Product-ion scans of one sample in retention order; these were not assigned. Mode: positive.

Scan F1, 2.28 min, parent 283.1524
109.061/144, 111.080/152, 150.064/167, 153.045/144, 167.063/148, 181.069/160, 183.099/199, 189.089/154, 199.083/139, 209.185/139, 223.096/207, 227.080/148, 247.131/243, 251.088/139, 261.088/148, 262.104/165, 263.042/150, 265.144/262, 267.149/215, 273.066/146, 281.134/222, 283.149/999

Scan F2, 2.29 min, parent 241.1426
93.033/315, 95.085/325, 99.044/640, 105.072/300, 121.063/310, 123.082/409, 143.111/517, 165.096/394, 167.117/305, 177.026/335, 178.096/310, 179.103/394, 180.041/295, 181.056/295, 183.100/664, 195.100/344, 207.066/541, 213.012/379, 218.044/330, 223.143/526, 224.094/468, 241.140/999

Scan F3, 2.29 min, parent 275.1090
111.082/322, 126.062/171, 165.101/161, 167.066/156, 167.102/215, 174.147/161, 178.120/161, 193.089/164, 200.066/158, 210.031/189, 215.141/169, 217.105/396, 220.090/171, 233.011/174, 239.122/161, 239.164/181, 247.043/166, 255.109/194, 256.107/161, 258.253/240, 273.109/176, 275.112/999

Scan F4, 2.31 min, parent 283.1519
95.051/71, 97.061/77, 122.105/69, 125.059/106, 125.133/73, 127.044/86, 147.081/68, 149.041/69, 149.096/73, 152.942/73, 153.089/70, 177.111/111, 207.137/68, 208.070/70, 219.141/71, 225.108/97, 227.077/74, 247.126/174, 248.131/116, 249.265/79, 265.146/105, 283.152/999

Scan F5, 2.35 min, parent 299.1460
91.053/500, 99.044/416, 113.056/375, 121.028/375, 133.065/470, 153.124/571, 177.086/446, 183.097/999, 208.103/380, 225.106/392, 229.082/399, 233.078/452, 239.238/505, 246.075/416, 257.249/624, 265.138/833, 277.039/387, 279.167/380, 297.126/428, 297.165/565, 297.190/428, 299.149/666

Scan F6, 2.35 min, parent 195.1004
99.040/213, 107.051/199, 119.085/188, 124.995/181, 130.084/263, 131.928/210, 134.034/185, 135.044/228, 136.044/188, 136.077/228, 143.061/217, 149.050/199, 149.111/256, 152.112/185, 154.159/284, 154.967/185, 164.083/210, 175.064/199, 177.089/210, 179.069/188, 185.085/238, 195.102/999

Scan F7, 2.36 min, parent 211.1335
95.049/448, 99.042/647, 101.057/409, 107.049/397, 130.021/409, 131.093/346, 135.083/653, 136.086/386, 149.097/392, 151.147/369, 153.093/999, 157.078/403, 167.080/363, 167.110/358, 169.084/392, 176.115/346, 179.060/454, 179.085/341, 191.064/363, 193.123/772, 195.097/516, 211.131/715

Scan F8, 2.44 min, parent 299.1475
99.119/266, 111.116/282, 132.108/303, 158.962/287, 177.087/278, 183.095/637, 199.108/287, 207.097/266, 223.098/346, 227.116/295, 239.240/287, 257.257/413, 259.058/308, 267.169/266, 268.070/485, 269.122/299, 270.108/274, 281.102/282, 282.178/358, 283.171/341, 291.121/270, 299.144/999

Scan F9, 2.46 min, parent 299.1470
123.084/412, 125.095/337, 133.097/275, 137.136/279, 153.088/279, 154.082/270, 177.108/287, 181.054/304, 181.076/275, 183.113/337, 187.073/262, 191.108/262, 197.090/266, 199.074/346, 201.124/308, 205.099/320, 236.114/296, 261.017/275, 265.142/554, 283.176/287, 297.161/337, 299.145/999

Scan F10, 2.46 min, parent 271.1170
95.088/132, 119.035/134, 127.073/125, 139.113/136, 143.108/140, 161.067/146, 171.098/127, 177.089/187, 180.107/130, 182.060/130, 184.074/121, 190.054/125, 207.074/134, 212.980/121, 215.054/156, 231.032/132, 237.150/195, 249.043/134, 253.146/148, 253.217/136, 259.062/134, 271.117/999

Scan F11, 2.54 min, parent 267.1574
98.975/93, 103.041/103, 121.063/122, 123.087/106, 129.095/96, 131.086/93, 141.092/181, 151.079/112, 171.078/94, 176.041/134, 183.105/94, 189.125/130, 191.146/96, 199.032/100, 205.117/133, 216.081/108, 249.113/119, 251.120/99, 251.207/109, 257.098/130, 260.119/121, 267.155/999

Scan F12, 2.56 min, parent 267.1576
97.101/69, 99.036/69, 100.044/76, 166.829/89, 167.045/75, 172.088/126, 191.102/115, 192.115/73, 194.096/75, 209.080/90, 209.121/113, 219.081/81, 231.095/106, 231.127/76, 238.097/74, 240.040/83, 245.249/79, 249.112/120, 249.158/95, 250.117/92, 259.062/71, 267.156/999

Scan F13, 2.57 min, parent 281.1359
95.092/259, 109.098/275, 121.046/287, 125.091/271, 133.085/263, 137.127/255, 143.052/251, 149.025/494, 161.132/255, 177.034/251, 181.085/247, 183.100/334, 195.064/299, 195.122/299, 202.115/279, 227.104/255, 243.021/267, 248.143/287, 260.032/350, 265.086/251, 265.140/585, 281.133/999

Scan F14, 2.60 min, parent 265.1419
85.063/181, 95.086/191, 99.042/325, 105.069/191, 107.083/165, 111.076/181, 119.079/217, 139.039/157, 143.004/168, 159.132/240, 189.126/165, 191.106/168, 198.057/188, 207.108/271, 217.076/168, 222.105/183, 225.021/284, 235.122/240, 236.083/168, 247.089/212, 247.126/163, 265.141/999

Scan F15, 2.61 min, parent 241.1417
95.048/321, 99.041/321, 123.080/311, 127.082/481, 136.074/311, 137.094/424, 143.106/330, 153.092/302, 161.062/391, 165.126/335, 167.113/349, 180.110/372, 181.084/302, 183.103/504, 193.045/386, 196.993/339, 201.051/448, 207.066/306, 207.134/707, 223.098/999, 223.129/410, 241.143/962

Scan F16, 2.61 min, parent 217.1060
83.084/435, 97.064/411, 127.113/417, 139.077/791, 146.077/380, 147.122/417, 156.090/392, 158.085/386, 158.093/821, 158.133/392, 163.115/472, 165.093/490, 170.086/398, 173.083/901, 181.121/680, 183.103/643, 199.096/815, 199.131/582, 207.031/392, 207.091/392, 207.137/392, 217.106/999

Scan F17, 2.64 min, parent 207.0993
82.007/336, 85.043/306, 97.029/289, 107.081/323, 111.047/298, 113.099/293, 119.087/272, 123.080/425, 125.097/544, 144.109/259, 153.095/298, 165.050/280, 165.090/255, 166.070/298, 167.027/272, 171.107/280, 183.060/357, 188.068/285, 188.091/306, 192.019/272, 196.137/272, 207.102/999

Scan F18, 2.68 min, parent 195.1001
89.055/201, 97.066/180, 105.010/223, 110.062/201, 111.080/226, 135.082/190, 136.086/219, 145.051/180, 149.009/237, 149.101/183, 151.112/205, 151.982/255, 161.096/201, 167.071/208, 173.065/244, 174.068/248, 177.093/248, 177.127/190, 179.105/356, 180.118/234, 185.069/205, 195.100/999

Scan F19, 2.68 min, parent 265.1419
99.043/160, 100.026/177, 121.068/172, 123.124/162, 131.091/182, 159.062/169, 161.062/150, 161.107/238, 165.029/162, 165.075/147, 171.114/157, 175.082/169, 182.152/147, 187.060/191, 197.042/162, 219.137/204, 231.152/174, 237.050/157, 245.981/150, 249.146/228, 249.181/160, 265.140/999

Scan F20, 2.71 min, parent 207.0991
81.036/217, 99.042/217, 117.053/162, 120.035/171, 121.100/184, 123.084/199, 129.041/202, 129.095/190, 139.986/229, 146.106/184, 149.065/319, 159.042/217, 159.115/162, 161.130/193, 167.102/180, 171.099/178, 188.138/190, 189.127/274, 194.070/202, 199.024/171, 201.043/193, 207.098/999

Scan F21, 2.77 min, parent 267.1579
101.061/101, 109.063/153, 135.046/120, 139.073/140, 145.104/111, 151.111/110, 163.114/143, 191.113/102, 209.118/134, 211.064/128, 221.150/140, 238.125/113, 248.175/105, 249.112/138, 249.151/230, 250.108/144, 251.096/132, 251.165/116, 251.206/144, 263.054/107, 265.109/102, 267.155/999

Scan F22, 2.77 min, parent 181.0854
83.086/177, 91.055/214, 97.064/175, 109.101/186, 111.116/183, 113.046/200, 121.063/276, 123.046/189, 125.065/220, 135.081/180, 147.067/183, 147.087/203, 151.989/191, 153.057/214, 159.075/191, 159.973/259, 160.057/208, 160.074/191, 162.088/177, 163.073/231, 174.078/180, 181.084/999

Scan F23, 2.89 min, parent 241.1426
99.045/347, 113.062/321, 123.080/331, 124.081/147, 125.062/223, 125.095/183, 127.112/150, 129.089/185, 139.074/197, 141.089/197, 143.106/330, 153.091/324, 159.115/150, 165.090/221, 187.114/155, 191.144/152, 195.138/169, 205.123/381, 207.137/323, 223.133/383, 224.134/231, 241.142/999

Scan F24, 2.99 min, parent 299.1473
95.086/557, 99.046/928, 107.085/502, 113.057/402, 139.074/733, 141.092/392, 145.101/477, 147.080/457, 149.057/527, 149.100/999, 151.047/588, 179.105/713, 183.097/457, 184.102/477, 202.105/411, 235.141/547, 245.117/597, 257.243/803, 281.140/567, 281.180/532, 297.138/588, 297.171/944

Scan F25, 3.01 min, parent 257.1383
97.064/613, 99.042/454, 101.060/430, 109.072/381, 111.082/734, 123.121/898, 133.064/565, 137.060/883, 153.089/999, 163.111/811, 165.093/724, 167.071/724, 179.106/497, 197.120/517, 211.130/613, 221.117/526, 223.097/488, 223.131/724, 238.147/415, 239.126/478, 239.172/502, 257.140/816

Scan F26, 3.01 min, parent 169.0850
81.067/338, 87.044/392, 95.043/328, 97.065/677, 107.086/338, 109.059/478, 109.099/618, 110.041/489, 111.081/311, 112.084/398, 112.951/317, 122.102/279, 125.093/301, 127.114/381, 134.103/338, 140.111/317, 141.097/333, 151.077/311, 151.112/693, 153.090/505, 159.065/333, 169.084/999

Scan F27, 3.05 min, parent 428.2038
95.045/142, 104.106/196, 151.116/117, 166.065/138, 184.072/857, 185.085/157, 191.075/113, 191.104/137, 193.133/121, 201.102/122, 224.097/151, 225.110/125, 251.125/232, 258.110/121, 265.141/212, 275.054/124, 303.132/111, 409.223/116, 410.209/128, 411.232/113, 426.139/163, 428.204/999

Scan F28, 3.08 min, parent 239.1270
95.048/328, 99.042/412, 109.100/415, 111.079/364, 119.085/235, 123.082/298, 125.059/298, 133.026/220, 135.082/358, 151.072/325, 151.111/268, 153.090/226, 155.063/223, 161.093/388, 163.076/232, 163.112/262, 169.046/244, 179.106/382, 205.129/232, 208.091/226, 223.134/307, 239.125/999

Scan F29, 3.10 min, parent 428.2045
93.067/95, 104.108/155, 163.058/126, 175.082/130, 184.074/723, 185.080/85, 187.076/97, 191.081/78, 193.125/78, 225.109/99, 233.116/95, 239.094/98, 249.139/113, 251.132/147, 267.148/101, 267.170/107, 355.195/87, 408.253/123, 410.253/104, 411.195/97, 411.239/85, 428.204/999

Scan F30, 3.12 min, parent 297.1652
119.083/181, 125.090/187, 127.104/129, 133.066/215, 140.073/136, 169.123/153, 175.113/131, 179.106/168, 195.101/203, 199.111/131, 203.066/181, 210.125/126, 211.078/134, 216.143/129, 219.102/124, 235.131/178, 261.130/168, 278.196/176, 279.130/221, 281.139/179, 295.146/261, 297.166/999

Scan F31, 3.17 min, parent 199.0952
86.027/177, 93.071/341, 109.102/186, 123.042/280, 137.127/206, 140.046/175, 141.092/192, 153.088/306, 155.044/183, 155.069/429, 155.105/223, 156.070/180, 156.142/232, 165.129/203, 170.080/177, 177.076/200, 181.089/412, 181.123/315, 183.138/203, 187.085/235, 194.118/192, 199.095/999

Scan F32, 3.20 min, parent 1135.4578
121.070/74, 153.057/74, 181.053/77, 189.093/100, 219.101/232, 220.110/83, 237.111/293, 249.113/999, 250.113/213, 266.760/79, 267.125/495, 305.097/73, 307.109/115, 317.085/79, 317.128/76, 392.173/76, 415.101/82, 417.149/93, 535.766/94, 580.199/77, 678.236/73, 858.312/75

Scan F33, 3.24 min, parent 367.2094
99.043/265, 109.063/193, 123.081/433, 127.079/322, 136.051/196, 137.063/196, 183.101/260, 184.075/216, 203.108/185, 218.125/211, 233.148/201, 236.142/739, 270.109/196, 277.174/185, 313.181/214, 349.168/209, 349.202/389, 351.176/237, 365.155/276, 365.190/623, 365.238/309, 367.209/999

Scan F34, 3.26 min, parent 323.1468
91.053/180, 95.088/160, 99.045/208, 99.082/225, 128.050/154, 151.077/180, 157.088/195, 181.050/218, 181.134/171, 240.151/165, 242.117/163, 256.120/167, 265.141/227, 269.060/156, 304.190/184, 305.134/199, 306.144/242, 307.154/199, 307.191/246, 321.133/218, 321.160/182, 323.150/999

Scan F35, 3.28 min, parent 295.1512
97.062/274, 99.082/175, 123.042/290, 123.080/224, 125.058/255, 127.075/255, 133.065/224, 135.081/213, 139.110/248, 151.112/184, 162.056/182, 171.118/184, 185.064/205, 197.117/239, 201.128/231, 211.077/236, 218.106/172, 219.133/227, 237.091/335, 277.141/229, 279.137/444, 295.153/999

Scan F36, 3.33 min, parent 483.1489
115.037/34, 135.116/29, 143.108/63, 151.037/72, 181.049/999, 182.053/178, 199.059/109, 207.065/59, 223.130/29, 231.064/92, 232.069/29, 241.069/35, 265.143/54, 267.154/59, 268.160/29, 281.134/38, 283.152/49, 313.087/30, 325.095/67, 343.099/79, 344.103/58, 465.248/32

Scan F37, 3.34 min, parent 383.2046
93.072/147, 107.090/145, 108.091/166, 119.087/259, 147.080/139, 156.133/170, 157.078/153, 170.094/145, 183.101/373, 183.148/365, 219.102/141, 223.094/143, 269.143/184, 283.120/244, 313.175/141, 321.654/156, 363.180/245, 365.190/270, 366.198/187, 381.185/475, 381.232/191, 383.204/999

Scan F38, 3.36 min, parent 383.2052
99.043/141, 122.102/138, 123.079/171, 147.118/151, 165.074/157, 175.113/192, 183.149/420, 193.083/171, 201.130/185, 205.117/163, 207.140/176, 222.114/146, 223.132/214, 296.101/140, 363.228/198, 364.196/157, 364.221/208, 365.193/257, 367.210/132, 381.150/243, 381.187/542, 383.205/999

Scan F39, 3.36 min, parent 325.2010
123.081/388, 133.062/345, 135.081/269, 141.094/315, 143.063/307, 155.107/312, 163.071/304, 165.092/280, 179.104/283, 199.058/417, 209.157/267, 213.152/294, 223.135/364, 249.146/294, 289.145/471, 291.167/275, 291.194/450, 307.150/544, 307.190/396, 309.204/328, 323.152/566, 325.196/999

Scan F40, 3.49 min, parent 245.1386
95.053/329, 101.059/446, 107.088/540, 125.096/688, 139.114/315, 146.102/342, 152.058/324, 163.113/508, 163.132/315, 171.099/734, 183.109/324, 186.111/734, 189.107/382, 191.119/423, 198.187/873, 199.128/315, 205.132/648, 209.116/356, 209.157/356, 226.106/324, 227.131/572, 245.136/999

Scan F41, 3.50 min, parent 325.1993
93.070/542, 99.045/667, 109.063/446, 137.096/420, 141.089/619, 149.094/520, 165.091/685, 167.106/405, 175.078/516, 175.115/431, 185.089/413, 191.103/612, 235.133/439, 273.187/575, 289.179/413, 291.158/645, 291.194/719, 307.192/476, 309.100/468, 309.209/483, 323.148/685, 325.196/999

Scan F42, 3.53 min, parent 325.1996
93.070/467, 95.087/455, 105.071/455, 109.064/430, 113.060/500, 123.080/666, 127.110/455, 141.092/731, 153.090/467, 163.115/528, 167.107/495, 183.102/666, 223.132/471, 289.179/455, 291.196/999, 307.159/560, 307.190/670, 308.190/682, 309.166/589, 309.205/706, 323.143/771, 323.182/439

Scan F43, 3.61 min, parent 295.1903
95.086/497, 107.049/587, 107.086/575, 109.102/501, 114.093/472, 119.083/553, 123.081/532, 133.064/622, 135.081/618, 135.117/544, 141.090/553, 142.097/759, 151.111/622, 157.101/780, 159.115/618, 177.126/596, 183.101/583, 191.108/660, 219.138/536, 277.180/999, 277.226/695, 295.194/575

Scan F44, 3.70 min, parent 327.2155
85.066/492, 93.070/447, 95.086/441, 99.045/734, 99.079/423, 123.080/638, 125.100/504, 135.080/379, 139.075/605, 143.108/683, 153.089/438, 163.113/570, 183.101/426, 227.162/438, 249.149/435, 291.196/742, 307.189/513, 309.169/552, 309.211/779, 325.159/617, 325.198/999, 327.214/579

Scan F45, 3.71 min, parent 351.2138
123.048/56, 123.077/84, 143.108/69, 159.118/70, 165.091/59, 167.113/71, 171.122/65, 179.104/63, 192.137/91, 205.131/66, 221.147/65, 223.129/59, 315.196/99, 333.171/98, 333.203/115, 334.207/89, 335.179/66, 335.217/67, 335.229/81, 349.164/60, 349.194/90, 351.214/999

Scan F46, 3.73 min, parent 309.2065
99.082/623, 109.101/634, 117.091/920, 125.059/734, 127.075/883, 133.102/703, 139.073/740, 141.093/660, 151.077/618, 163.110/676, 171.117/792, 193.158/729, 209.153/798, 217.164/771, 273.179/925, 275.208/666, 290.180/845, 291.157/629, 291.190/697, 293.169/740, 307.159/671, 309.209/999

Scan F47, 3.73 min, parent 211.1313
93.082/373, 105.071/384, 107.084/999, 119.084/908, 125.095/631, 127.046/348, 130.091/399, 135.118/434, 136.126/394, 141.123/565, 147.074/404, 151.110/707, 153.091/494, 165.124/424, 169.122/626, 175.149/605, 178.093/363, 191.108/777, 193.122/923, 193.157/787, 200.092/353, 201.101/358

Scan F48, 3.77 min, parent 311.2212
95.085/706, 99.045/439, 123.082/534, 123.116/428, 127.113/567, 133.100/446, 135.113/512, 143.107/725, 145.101/604, 153.091/714, 155.106/644, 157.100/468, 167.102/432, 211.164/461, 217.155/428, 274.186/545, 275.195/681, 293.171/564, 293.211/794, 309.170/732, 309.202/476, 311.217/999

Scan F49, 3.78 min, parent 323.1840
95.085/221, 109.065/204, 125.093/399, 143.107/256, 145.099/206, 153.088/234, 179.108/308, 183.103/262, 195.101/212, 223.130/280, 229.152/247, 236.117/206, 249.150/232, 289.180/271, 304.195/269, 305.174/275, 305.207/219, 306.140/230, 306.171/221, 307.190/273, 321.173/490, 323.181/999

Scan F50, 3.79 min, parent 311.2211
99.042/786, 99.079/487, 107.084/609, 109.063/573, 119.085/454, 125.096/783, 127.078/732, 133.099/501, 153.090/422, 155.108/613, 167.144/631, 177.125/418, 181.088/516, 193.158/725, 211.162/440, 257.162/418, 275.202/581, 276.199/476, 293.174/678, 293.212/999, 309.165/523, 311.219/945

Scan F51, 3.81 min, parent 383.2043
99.043/245, 121.103/287, 127.075/245, 147.079/245, 155.109/312, 182.089/236, 183.102/287, 183.149/406, 184.071/337, 211.095/236, 215.143/251, 223.091/247, 223.131/278, 311.148/256, 347.185/319, 363.185/343, 365.191/400, 365.239/274, 366.229/406, 381.191/999, 381.222/752, 383.206/887

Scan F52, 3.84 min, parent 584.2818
125.004/67, 139.073/79, 167.071/113, 181.050/115, 184.074/999, 185.077/116, 223.090/56, 254.139/62, 267.082/50, 267.150/79, 285.135/57, 307.181/57, 314.168/55, 365.193/80, 384.189/52, 419.214/65, 426.137/56, 566.314/50, 581.290/75, 581.341/86, 582.328/93, 584.282/368

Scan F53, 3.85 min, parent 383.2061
104.105/476, 109.099/205, 123.039/217, 133.085/274, 141.088/205, 156.144/205, 165.091/263, 183.099/350, 183.150/354, 184.071/460, 193.125/236, 195.099/196, 211.095/207, 223.128/230, 265.143/194, 267.160/196, 347.188/274, 363.216/202, 365.189/323, 381.187/457, 381.225/360, 383.204/999

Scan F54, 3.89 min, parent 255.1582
93.073/441, 107.085/723, 111.120/466, 131.091/595, 136.125/490, 143.109/411, 149.067/417, 151.078/736, 153.060/466, 153.089/441, 155.107/736, 169.088/999, 177.129/417, 193.081/435, 195.139/533, 221.145/417, 229.081/539, 237.119/545, 237.149/595, 238.158/447, 239.143/827, 255.156/944

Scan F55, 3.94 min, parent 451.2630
135.082/79, 151.110/93, 165.092/92, 207.134/95, 209.154/82, 227.127/122, 237.150/93, 249.112/78, 249.143/95, 263.124/78, 267.157/95, 335.179/82, 397.226/88, 408.151/85, 417.224/80, 417.253/91, 418.232/84, 433.258/88, 436.268/103, 449.213/242, 449.241/296, 451.266/999

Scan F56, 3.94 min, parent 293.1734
93.070/410, 95.084/564, 97.027/506, 127.076/402, 133.047/452, 133.101/344, 137.095/580, 149.096/630, 149.130/444, 153.090/469, 195.102/435, 209.158/352, 211.067/431, 217.158/381, 219.181/336, 249.153/444, 252.095/431, 259.169/564, 275.159/431, 277.178/551, 291.158/589, 293.169/999

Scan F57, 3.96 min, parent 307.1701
107.048/949, 107.083/339, 119.085/465, 131.050/591, 133.061/342, 135.084/398, 149.095/322, 149.130/388, 151.077/285, 159.078/455, 161.094/352, 182.103/292, 183.107/285, 187.113/359, 191.105/355, 211.132/299, 213.126/325, 289.178/382, 291.164/448, 291.194/770, 305.128/478, 307.166/999

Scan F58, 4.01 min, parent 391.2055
113.128/81, 147.113/106, 149.093/139, 167.035/104, 185.081/138, 199.097/98, 207.099/108, 209.112/119, 213.106/211, 219.139/133, 227.129/175, 245.138/261, 277.145/135, 312.191/88, 333.163/96, 371.207/145, 373.187/275, 374.203/113, 376.210/81, 389.198/292, 389.250/838, 391.209/999

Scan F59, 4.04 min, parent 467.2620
107.090/182, 119.085/155, 123.040/166, 141.089/161, 165.092/170, 175.148/141, 177.107/155, 195.122/156, 207.098/211, 209.148/190, 217.140/144, 235.091/146, 249.105/192, 253.141/127, 265.136/193, 276.156/164, 309.167/129, 367.176/198, 447.237/127, 449.257/150, 465.244/762, 467.261/999

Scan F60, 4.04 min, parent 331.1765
99.045/712, 117.074/379, 121.097/397, 123.082/410, 125.055/502, 143.070/547, 154.124/497, 162.853/388, 165.125/401, 171.095/461, 174.093/383, 175.114/420, 189.109/616, 209.118/671, 260.100/415, 279.193/666, 295.195/689, 297.212/406, 299.085/479, 311.217/456, 313.165/999, 314.174/488

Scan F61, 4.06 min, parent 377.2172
76.068/358, 83.044/334, 95.082/446, 107.084/545, 125.098/470, 191.104/370, 205.130/601, 217.109/462, 217.143/342, 228.118/406, 231.128/430, 245.142/796, 282.142/358, 333.168/386, 342.193/350, 343.216/669, 357.190/346, 359.207/764, 360.218/338, 361.210/350, 375.178/999, 375.211/581

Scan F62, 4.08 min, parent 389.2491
125.093/79, 137.094/96, 154.095/88, 155.109/83, 167.069/65, 185.080/92, 201.111/69, 205.133/102, 209.151/75, 227.129/89, 245.133/70, 291.151/65, 352.187/70, 353.195/80, 353.227/67, 369.133/113, 370.134/87, 373.183/87, 387.177/69, 387.190/135, 387.237/171, 389.251/999

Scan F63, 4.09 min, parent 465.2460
95.084/154, 99.044/300, 146.082/151, 149.098/195, 168.106/172, 183.099/156, 193.084/162, 217.143/183, 237.154/173, 279.150/159, 292.198/165, 293.137/173, 311.162/175, 365.190/194, 431.236/188, 445.267/153, 447.211/180, 448.204/227, 449.241/192, 450.288/151, 463.227/714, 465.248/999

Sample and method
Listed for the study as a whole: Homo sapiens, environmental samples
MS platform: maXis
Preparation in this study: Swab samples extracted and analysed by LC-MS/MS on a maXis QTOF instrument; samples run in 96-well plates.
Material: house wall surface
Project: Amazon skin and environmental samples
Keywords: Amazon, skin, environment
